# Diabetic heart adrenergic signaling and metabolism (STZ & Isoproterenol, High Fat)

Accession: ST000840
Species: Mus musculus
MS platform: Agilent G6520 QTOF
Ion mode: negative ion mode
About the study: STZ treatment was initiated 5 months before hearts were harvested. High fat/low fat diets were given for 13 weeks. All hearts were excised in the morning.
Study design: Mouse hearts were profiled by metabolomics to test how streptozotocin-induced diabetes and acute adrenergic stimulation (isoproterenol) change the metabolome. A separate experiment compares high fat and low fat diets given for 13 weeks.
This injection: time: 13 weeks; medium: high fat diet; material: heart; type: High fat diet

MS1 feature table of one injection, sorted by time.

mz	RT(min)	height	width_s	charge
156.945	9.84	1.2e3	26	-
844.516	9.84	1.1e3	30	-
316.935	9.84	8.6e2	19	-
281.993	9.84	8.4e2	20	-
304.841	9.86	2.1e3	25	-
347.874	9.86	1.5e3	22	-
345.874	9.86	1.3e3	19	-
231.045	9.86	9.9e2	11	-
404.786	9.86	8.7e2	14	-
296.828	9.86	8.6e2	17	-
238.871	9.87	2.2e3	27	-
74.019	9.89	1.9e3	24	-
260.831	9.89	1.2e3	24	-
330.956	9.91	1.2e3	13	-
298.827	9.91	9.4e2	13	-
339.854	9.91	8.6e2	8	-
161.983	9.92	3.3e3	24	-
306.838	9.92	1.5e3	22	-
405.137	9.92	1.4e3	19	-
216.025	9.92	1.0e3	22	-
142.010	9.92	9.6e2	22	-
177.034	9.94	1.1e3	9	-
258.050	9.94	9.6e2	12	-
198.880	9.96	3.2e3	28	-
116.961	9.96	2.9e3	44	-
207.056	9.96	2.7e3	46	-
258.834	9.97	2.9e3	27	-
316.791	9.97	1.3e3	20	-
246.962	9.97	1.3e3	17	-
301.043	9.97	1.2e3	31	-
154.932	9.97	1.1e3	10	-
885.508	9.97	1.1e3	16	-
233.990	9.99	1.7e3	24	-
806.470	9.99	9.0e2	12	-
818.545	10.01	2.6e3	88	-
200.878	10.01	2.1e3	29	-
132.908	10.01	9.1e2	7	-
188.993	10.02	4.4e3	25	-
132.038	10.02	1.3e3	16	-
355.824	10.02	1.3e3	28	-
